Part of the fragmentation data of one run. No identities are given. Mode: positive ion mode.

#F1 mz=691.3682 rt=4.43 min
mass/charge, Height
125.0281, 2
161.1011, 1
267.1565, 1
268.1573, 1
310.1681, 1
437.1945, 4
470.2581, 1
504.6652, 1
628.6835, 2
687.4214, 2
688.4146, 2
689.4156, 2
691.3655, 100

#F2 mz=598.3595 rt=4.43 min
mass/charge, Height
135.0833, 35
147.1166, 22
161.0943, 41
197.0547, 19
223.1308, 53
267.1583, 62
268.1600, 38
293.1364, 23
293.1747, 25
311.1881, 100
312.1833, 26
355.2103, 48
356.2121, 28
394.1363, 20
399.2501, 29
419.3096, 20
495.6673, 19
540.3051, 20
581.3309, 59
582.3344, 20
596.1729, 20
598.3527, 44

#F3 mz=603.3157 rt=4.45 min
mass/charge, Height
149.0988, 1
171.0651, 1
173.1281, 1
216.1027, 1
237.0335, 1
251.0715, 2
314.1525, 1
411.1407, 1
470.2893, 1
501.1104, 2
505.1422, 1
538.2772, 1
582.3451, 1
601.3354, 2
601.8025, 2
603.3130, 100

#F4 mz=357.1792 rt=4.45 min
mass/charge, Height
133.0838, 3
135.0790, 7
142.0636, 3
147.1165, 4
156.0778, 4
161.0999, 2
163.0895, 3
212.0971, 3
222.1372, 3
223.1301, 4
224.0522, 3
229.8495, 3
249.1246, 5
272.1465, 3
294.1629, 3
334.6683, 3
346.6911, 5
354.1686, 2
354.6788, 7
355.1761, 8
355.2599, 6
357.1772, 100

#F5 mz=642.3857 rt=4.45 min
mass/charge, Height
133.0867, 11
135.0793, 18
136.0808, 14
161.0961, 43
162.1004, 15
207.1035, 10
267.1575, 27
311.1842, 22
312.1887, 18
337.1597, 12
355.2076, 14
367.2202, 11
391.0349, 14
396.0969, 17
400.2364, 18
476.7497, 14
479.2470, 12
519.2986, 11
625.3575, 94
626.3602, 45
640.3758, 15
642.3837, 100

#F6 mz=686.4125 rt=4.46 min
mass/charge, Height
57.9903, 11
133.0664, 15
135.0803, 40
161.0967, 44
171.1386, 11
175.1123, 16
177.1103, 11
205.1224, 24
206.1250, 11
223.1336, 17
255.1392, 14
260.1811, 13
267.1581, 32
268.1537, 14
311.1861, 34
335.1050, 11
355.2091, 20
356.2115, 19
405.1992, 13
669.3812, 78
670.3872, 38
686.4116, 100

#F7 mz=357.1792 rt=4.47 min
mass/charge, Height
105.0707, 5
136.0602, 5
139.0576, 5
145.1046, 5
161.0964, 13
179.1110, 4
211.1211, 5
213.0575, 4
223.1275, 6
240.1277, 5
249.1282, 9
252.1540, 5
253.1687, 5
271.1395, 5
279.0673, 5
293.1422, 5
335.0911, 5
337.1642, 5
346.1976, 5
355.1765, 5
355.2580, 5
357.1783, 100

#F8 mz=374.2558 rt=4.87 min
mass/charge, Height
119.0850, 8
136.0614, 100
137.0475, 14
153.0381, 7
173.0997, 13
181.0718, 9
190.9689, 9
205.1470, 5
225.1568, 6
268.2604, 7
290.1523, 8
372.3261, 6
374.2560, 58

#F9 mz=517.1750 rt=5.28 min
mass/charge, Height
136.0587, 16
181.0327, 14
197.0784, 6
219.0380, 11
221.1342, 9
230.0792, 8
502.1682, 6
517.1704, 100

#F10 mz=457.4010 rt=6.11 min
mass/charge, Height
112.0780, 6
114.0964, 8
116.0670, 17
144.1007, 6
153.0490, 7
158.0777, 15
159.0834, 5
168.0798, 7
236.1505, 18
304.0792, 8
362.2998, 11
380.3177, 5
381.3230, 12
389.1904, 6
398.3227, 8
431.0376, 7
455.2305, 6
457.3979, 100

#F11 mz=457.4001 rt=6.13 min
mass/charge, Height
112.0741, 5
114.0905, 5
116.0704, 25
144.0968, 4
158.0800, 7
236.1502, 10
270.9933, 5
282.2691, 5
350.2321, 5
365.1716, 5
369.1616, 7
380.3147, 9
381.3132, 9
397.2211, 4
398.3225, 9
399.3220, 6
402.2325, 5
425.7446, 6
432.8196, 5
437.9321, 5
455.3872, 5
457.3989, 100

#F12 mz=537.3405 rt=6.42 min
mass/charge, Height
199.0907, 6
243.1215, 6
277.0900, 6
309.0794, 5
537.3381, 100

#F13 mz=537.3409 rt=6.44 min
mass/charge, Height
142.0596, 3
171.0712, 5
199.0931, 4
222.8633, 5
288.0724, 5
356.3138, 7
366.1717, 6
390.0764, 5
395.0611, 5
425.2146, 3
437.5326, 5
445.9636, 5
469.1468, 5
535.2867, 3
537.3404, 100

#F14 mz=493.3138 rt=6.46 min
mass/charge, Height
139.0728, 5
155.0659, 8
157.0784, 6
181.0799, 7
223.8233, 7
240.9838, 6
243.1237, 4
295.0235, 6
365.1958, 4
383.1548, 8
401.1612, 6
419.1794, 4
420.1759, 6
422.1690, 4
437.1850, 8
442.1872, 4
491.3186, 4
493.3135, 100

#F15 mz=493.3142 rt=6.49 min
mass/charge, Height
171.0580, 5
200.0961, 5
215.0923, 5
227.0600, 6
243.1062, 7
259.1185, 4
289.1709, 4
365.1474, 5
383.1640, 11
401.1725, 5
409.1606, 5
419.1769, 10
420.1826, 6
493.3124, 100

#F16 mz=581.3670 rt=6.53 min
mass/charge, Height
112.9905, 5
176.0491, 5
186.0789, 4
230.1151, 6
245.0887, 5
254.0711, 6
265.2601, 7
271.1534, 5
329.0961, 6
331.1707, 7
510.2719, 3
578.3865, 5
579.2744, 4
579.3240, 4
581.3655, 100

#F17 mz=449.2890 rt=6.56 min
mass/charge, Height
144.9632, 7
145.1021, 7
156.0705, 9
161.0338, 7
209.0717, 9
262.0228, 7
339.2173, 7
365.1376, 4
382.0461, 7
383.1556, 10
401.1668, 10
403.1924, 4
405.1851, 5
418.1377, 6
419.1762, 16
420.1853, 5
437.1887, 13
442.1882, 4
446.3883, 10
449.2869, 100

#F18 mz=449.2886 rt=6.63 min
mass/charge, Height
156.0727, 5
209.0869, 7
243.1202, 6
266.1594, 8
277.1465, 9
365.1392, 8
371.2542, 7
390.1873, 4
401.1715, 7
402.1935, 5
403.1654, 13
404.2087, 10
413.1744, 7
419.1800, 22
420.1814, 13
442.2013, 5
446.3402, 6
449.2865, 100

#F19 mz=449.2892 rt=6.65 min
mass/charge, Height
95.9789, 5
111.0402, 7
134.0354, 5
142.0589, 5
143.0895, 5
147.0832, 4
186.0863, 4
216.1218, 6
327.1795, 5
336.1559, 4
337.1603, 7
365.1422, 6
366.1489, 6
377.2177, 4
383.1552, 8
401.1555, 9
402.1696, 5
419.1763, 14
420.1814, 6
421.1753, 6
437.1805, 4
449.2864, 100

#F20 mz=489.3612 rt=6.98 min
mass/charge, Height
155.0660, 31
233.1907, 27
318.2164, 39
347.2201, 28
359.2044, 31
365.1472, 100
383.1569, 83
384.1650, 30
385.1493, 21
401.1710, 69
402.1764, 32
419.1757, 86
420.1754, 27
424.1822, 60
437.1826, 41
442.1993, 64
443.2025, 28
460.2086, 22
471.3287, 85
472.3323, 37
487.3279, 27
489.3596, 23

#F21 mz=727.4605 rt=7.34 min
mass/charge, Height
342.1775, 6
414.2674, 9
483.2860, 5
501.1292, 7
575.3414, 6
723.5103, 6
724.4861, 6
727.4595, 100

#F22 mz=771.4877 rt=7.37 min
mass/charge, Height
140.0725, 5
183.1181, 4
259.1271, 5
409.9312, 5
456.1683, 6
503.0853, 5
614.3621, 4
767.5316, 5
768.5212, 3
769.4260, 5
771.4844, 100

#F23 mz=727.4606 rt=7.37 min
mass/charge, Height
125.0971, 7
191.1312, 7
378.0992, 8
693.3556, 5
725.5206, 7
725.8361, 5
727.4608, 100

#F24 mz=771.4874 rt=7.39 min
mass/charge, Height
136.1207, 5
279.0786, 4
381.6892, 6
413.2645, 5
771.4860, 100

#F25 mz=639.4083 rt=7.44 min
mass/charge, Height
139.0366, 5
159.1183, 3
183.1201, 3
199.0925, 7
227.1999, 8
247.1550, 3
321.1831, 3
365.1937, 9
368.9864, 5
429.6938, 5
440.7299, 5
542.2144, 4
635.3649, 5
639.4089, 100

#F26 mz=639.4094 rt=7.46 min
mass/charge, Height
102.0720, 4
107.0838, 3
121.1043, 3
135.0768, 3
136.0567, 2
163.1124, 3
171.1141, 2
236.0818, 4
274.1523, 3
284.1523, 3
317.0999, 3
365.1957, 2
503.2773, 3
519.1752, 4
549.3489, 4
554.3081, 4
571.8226, 3
636.4564, 3
639.4049, 100

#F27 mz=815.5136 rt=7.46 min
mass/charge, Height
540.3519, 9
813.5018, 6
815.5101, 100

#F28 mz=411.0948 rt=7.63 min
mass/charge, Height
105.0693, 5
147.1155, 5
159.1229, 11
163.1507, 7
166.1005, 7
167.0836, 9
183.1114, 5
189.1595, 6
215.1058, 7
225.0466, 7
227.0361, 5
231.2088, 7
277.2330, 7
283.0509, 5
302.0588, 6
377.6818, 7
393.2388, 4
408.2873, 4
409.2118, 5
409.2747, 5
411.0950, 100

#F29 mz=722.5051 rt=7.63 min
mass/charge, Height
107.0747, 10
133.0865, 13
165.0927, 7
240.1978, 9
247.2104, 11
291.2314, 25
321.1876, 8
375.2381, 7
385.1823, 20
463.2532, 8
504.4558, 9
573.2836, 10
576.2254, 9
662.3799, 10
705.4755, 18
707.4731, 10
711.9698, 8
712.4662, 11
719.4875, 7
720.4533, 8
720.9577, 7
722.5054, 100

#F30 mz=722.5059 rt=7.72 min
mass/charge, Height
122.0813, 17
203.0574, 18
212.2018, 13
221.1355, 17
239.1717, 25
240.1918, 14
248.2111, 21
269.1202, 18
284.1631, 18
291.2381, 14
292.2340, 22
367.2328, 14
385.1805, 16
680.3998, 11
698.9612, 18
705.4617, 32
707.9871, 11
711.9732, 24
722.5054, 100

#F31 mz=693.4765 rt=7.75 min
mass/charge, Height
188.1022, 7
194.1066, 7
246.1422, 7
353.1980, 5
366.1663, 5
375.2443, 5
407.2559, 6
505.2980, 5
689.5340, 5
693.4773, 100

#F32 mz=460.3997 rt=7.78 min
mass/charge, Height
121.1032, 16
127.0354, 16
156.0755, 37
186.0892, 44
199.0938, 23
215.0853, 18
247.2183, 12
291.2218, 13
315.1763, 37
316.1878, 15
334.6976, 16
338.1740, 23
377.1924, 25
401.2355, 21
415.1759, 40
418.1782, 27
419.1741, 15
433.1951, 29
441.3214, 51
442.3213, 32
451.2074, 24
460.4023, 100

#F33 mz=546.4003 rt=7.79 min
mass/charge, Height
121.0625, 19
147.0826, 20
177.1114, 11
221.1357, 24
247.2046, 23
262.1578, 14
265.1642, 16
291.2262, 25
292.2342, 12
294.1800, 14
298.1193, 13
309.1461, 14
317.2411, 17
388.1379, 13
403.2319, 30
404.2351, 16
410.7283, 14
465.2583, 15
529.3729, 77
530.3818, 44
531.3760, 13
546.4009, 100

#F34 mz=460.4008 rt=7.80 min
mass/charge, Height
126.0642, 11
133.0875, 10
144.1030, 11
177.1061, 13
199.0936, 15
247.2061, 14
293.1678, 17
298.9612, 12
315.0839, 11
315.1798, 32
380.1678, 15
397.1796, 10
412.1200, 12
415.1838, 26
417.6901, 11
431.1821, 13
433.2012, 28
441.3225, 35
442.3182, 21
443.1075, 13
443.3671, 13
460.3992, 100

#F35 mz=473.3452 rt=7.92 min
mass/charge, Height
200.0422, 8
203.1758, 7
231.0938, 8
236.1598, 5
279.0837, 10
305.1543, 6
342.2025, 7
470.2718, 10
471.2357, 5
471.3081, 7
473.3445, 100

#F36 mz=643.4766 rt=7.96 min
mass/charge, Height
247.1619, 8
249.1088, 8
258.9250, 14
293.1731, 6
330.2260, 9
330.7286, 9
331.2309, 6
332.2277, 6
421.2580, 9
481.4551, 9
549.3507, 6
575.4557, 9
640.4100, 19
641.2604, 8
641.4225, 9
643.4758, 100

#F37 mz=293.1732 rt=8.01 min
mass/charge, Height
99.0416, 3
127.0174, 4
181.0448, 3
183.1573, 4
229.1177, 4
251.9959, 5
291.1196, 4
291.1624, 4
293.1727, 100

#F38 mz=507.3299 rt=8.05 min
mass/charge, Height
97.0286, 19
122.9795, 4
133.0872, 7
136.0654, 5
137.0534, 5
142.0716, 5
155.0649, 10
194.9984, 8
196.0056, 6
200.0991, 6
202.0639, 6
237.0167, 9
243.1142, 6
246.1671, 6
275.1503, 6
287.1395, 4
294.1732, 6
381.2066, 8
472.6593, 6
476.0856, 6
505.2876, 32
507.3258, 100

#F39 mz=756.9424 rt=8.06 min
mass/charge, Height
589.8547, 13
614.4087, 13
641.4332, 14
712.4320, 14
747.9443, 16
748.4398, 27
748.9359, 9
753.4417, 11
755.2415, 9
755.4416, 12
756.9393, 100

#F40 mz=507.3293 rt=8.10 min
mass/charge, Height
136.0608, 11
137.0564, 6
195.0013, 5
229.0513, 8
237.0032, 9
442.3611, 5
505.2903, 42
505.3598, 5
507.3271, 100

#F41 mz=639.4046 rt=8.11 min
mass/charge, Height
195.1108, 22
227.1769, 18
300.6969, 19
366.2946, 17
376.2564, 18
427.3542, 20
453.2781, 13
481.4246, 35
598.9833, 18
621.3975, 20
639.3995, 100

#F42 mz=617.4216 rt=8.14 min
mass/charge, Height
109.0987, 8
111.1157, 8
121.1006, 5
123.1161, 11
135.1105, 8
151.1446, 7
153.1660, 10
233.1417, 6
331.2172, 6
333.1855, 6
347.2567, 5
361.3830, 5
379.3908, 8
387.3971, 9
405.4079, 43
406.4089, 13
423.4171, 12
429.2834, 8
441.4284, 18
459.4390, 100
460.4458, 11
614.4798, 6

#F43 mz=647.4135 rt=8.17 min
mass/charge, Height
123.0434, 5
203.0553, 7
239.9875, 3
271.1862, 3
283.1147, 3
297.2433, 2
305.2061, 4
313.1270, 2
393.2403, 2
397.3527, 4
467.3425, 3
468.3411, 4
485.3498, 4
632.4310, 2
643.4801, 5
644.1562, 3
644.4237, 4
644.4796, 17
645.4009, 3
645.4866, 3
645.5557, 2
647.4127, 100

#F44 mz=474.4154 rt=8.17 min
mass/charge, Height
149.1328, 6
189.0936, 6
318.1770, 6
456.3277, 4
471.3606, 4
472.3820, 4
474.4138, 100

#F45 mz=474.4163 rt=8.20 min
mass/charge, Height
96.0081, 4
133.0907, 6
162.1141, 4
179.1073, 6
236.1425, 6
241.1026, 3
267.1141, 4
297.2076, 5
303.2196, 4
321.7164, 4
330.2190, 6
332.2931, 6
335.1669, 5
337.1615, 4
363.1481, 4
377.1963, 3
399.2793, 3
419.3907, 4
430.4348, 4
431.9256, 5
471.3905, 5
474.4129, 100

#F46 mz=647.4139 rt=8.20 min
mass/charge, Height
201.0324, 6
203.0537, 6
289.1302, 3
295.2140, 5
313.1206, 7
334.1676, 4
340.0049, 5
446.3770, 3
467.3500, 18
468.3506, 5
492.7931, 5
502.4022, 5
595.3089, 5
643.4624, 6
644.3716, 3
644.4086, 13
644.4747, 17
644.9069, 8
645.4164, 4
645.4745, 5
647.4091, 100

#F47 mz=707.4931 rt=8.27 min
mass/charge, Height
128.0730, 6
131.0839, 6
133.0827, 6
144.1050, 6
153.0884, 9
159.1211, 6
193.0108, 7
236.9440, 7
279.1134, 7
281.1501, 6
322.3062, 6
341.1172, 7
352.2050, 6
353.2915, 6
366.3009, 38
367.2971, 11
376.2119, 6
376.2474, 8
384.7446, 8
704.5504, 5
705.4280, 8
707.4882, 100

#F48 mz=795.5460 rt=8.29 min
mass/charge, Height
110.0628, 6
126.0524, 7
144.0646, 18
145.0675, 6
155.1129, 7
226.2190, 24
271.2092, 8
292.2286, 7
310.2308, 8
311.2515, 6
322.2346, 15
349.1741, 5
352.2506, 6
357.1805, 5
371.2621, 8
537.3230, 9
613.4736, 20
614.4898, 9
631.4887, 11
782.9138, 7
793.5336, 26
795.5433, 100

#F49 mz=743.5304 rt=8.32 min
mass/charge, Height
133.0850, 2
177.1118, 2
203.1455, 3
300.1905, 3
308.1471, 4
321.2411, 2
450.2915, 3
452.6748, 4
462.2455, 3
481.3513, 3
547.3171, 5
596.1865, 3
712.5214, 3
739.4667, 2
740.3843, 3
741.4741, 4
743.5275, 100

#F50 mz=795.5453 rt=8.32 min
mass/charge, Height
144.0675, 8
172.9928, 6
226.2144, 6
292.2253, 10
313.2708, 7
325.1469, 7
339.2560, 5
529.7709, 5
539.2894, 6
548.8310, 5
613.4745, 10
614.4802, 10
615.4740, 7
631.4896, 6
632.4969, 5
641.0663, 6
746.7911, 6
791.5905, 11
792.6009, 6
793.3846, 5
793.5510, 12
795.5432, 100

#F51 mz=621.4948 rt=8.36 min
mass/charge, Height
109.1005, 19
111.1180, 8
123.1153, 13
135.1135, 7
137.1318, 7
145.1019, 7
331.3402, 9
334.2407, 11
387.3976, 15
388.3985, 12
405.4082, 57
406.4097, 17
423.4209, 7
441.4290, 18
442.4309, 7
459.4381, 40
460.4422, 19
467.7170, 7
470.7758, 7
577.3658, 8
619.0066, 7
619.4392, 100

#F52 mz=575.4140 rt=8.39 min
mass/charge, Height
167.0450, 8
223.1510, 8
299.1825, 11
307.2272, 7
311.1900, 6
349.1879, 6
488.2216, 8
549.5066, 10
557.4053, 10
573.2708, 6
573.5450, 8
573.6117, 9
575.4113, 100

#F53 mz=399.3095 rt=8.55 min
mass/charge, Height
107.0716, 7
148.1245, 7
255.1187, 10
257.0888, 7
302.2100, 9
342.7138, 7
377.6975, 6
399.3093, 100

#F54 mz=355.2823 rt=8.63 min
mass/charge, Height
136.0648, 6
137.1387, 7
157.1045, 5
165.1152, 6
183.0994, 5
200.1306, 4
209.0585, 6
331.3156, 7
333.2016, 5
349.3223, 5
353.2433, 6
355.2809, 100

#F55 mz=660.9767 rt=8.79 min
mass/charge, Height
134.9756, 14
154.0744, 8
168.0323, 8
171.1163, 7
191.0838, 9
192.0888, 9
220.0517, 8
227.0554, 15
263.0430, 10
265.0400, 8
266.0233, 8
278.0360, 14
311.2571, 7
338.9794, 8
426.0049, 16
463.9783, 11
521.0364, 9
622.9971, 8
625.0057, 8
628.9897, 8
658.9774, 50
660.9783, 100

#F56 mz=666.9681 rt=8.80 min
mass/charge, Height
107.0850, 8
194.1216, 10
225.0449, 7
226.0522, 8
228.0453, 8
266.0605, 13
267.0806, 7
309.0590, 11
315.1086, 7
340.9779, 8
352.0589, 9
389.0361, 9
390.0265, 11
595.1620, 14
604.8145, 7
627.9910, 7
662.9712, 37
663.9744, 39
664.4536, 7
664.9706, 100
665.4074, 8
666.9662, 60

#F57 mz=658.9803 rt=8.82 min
mass/charge, Height
108.9608, 17
110.9558, 10
155.0876, 12
191.0803, 12
227.0623, 20
241.0724, 10
246.0593, 10
263.0345, 18
264.0296, 19
285.1064, 11
288.0251, 11
316.0763, 19
388.0304, 12
389.0329, 15
390.0250, 16
424.0136, 12
426.0160, 11
463.9890, 14
497.9518, 13
596.9899, 10
624.9997, 15
658.9799, 100

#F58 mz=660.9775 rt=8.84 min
mass/charge, Height
134.9757, 20
136.9750, 10
168.0359, 23
191.0858, 9
228.0495, 15
242.0682, 10
263.0422, 8
264.0245, 11
265.0348, 13
266.0646, 11
285.1071, 10
299.9967, 10
301.0104, 9
316.0783, 9
352.0555, 10
388.0328, 18
390.0287, 9
425.9977, 9
449.0841, 11
634.9612, 9
658.9819, 37
660.9756, 100

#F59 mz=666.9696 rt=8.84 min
mass/charge, Height
119.9548, 8
130.9793, 8
194.0180, 8
202.0811, 8
205.0406, 11
253.0515, 10
346.2090, 8
370.0753, 8
383.3067, 8
388.2436, 13
390.0304, 8
444.0253, 10
463.9786, 11
595.1680, 12
650.3702, 8
662.9730, 17
663.9715, 41
664.4160, 9
664.9686, 100
665.3496, 8
665.3877, 8
666.9731, 37

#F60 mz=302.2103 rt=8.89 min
mass/charge, Height
107.0838, 9
109.1005, 9
119.0869, 6
121.1000, 8
131.0851, 8
133.0980, 12
135.1151, 7
145.1009, 9
147.1122, 8
149.1337, 11
159.1148, 7
167.1093, 5
175.1453, 8
179.1043, 8
187.1510, 9
189.1638, 7
257.1830, 6
257.2284, 10
261.1886, 9
267.2054, 8
285.2192, 12
302.2092, 100

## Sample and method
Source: Cyanobacteria
Mass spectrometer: maXis
Study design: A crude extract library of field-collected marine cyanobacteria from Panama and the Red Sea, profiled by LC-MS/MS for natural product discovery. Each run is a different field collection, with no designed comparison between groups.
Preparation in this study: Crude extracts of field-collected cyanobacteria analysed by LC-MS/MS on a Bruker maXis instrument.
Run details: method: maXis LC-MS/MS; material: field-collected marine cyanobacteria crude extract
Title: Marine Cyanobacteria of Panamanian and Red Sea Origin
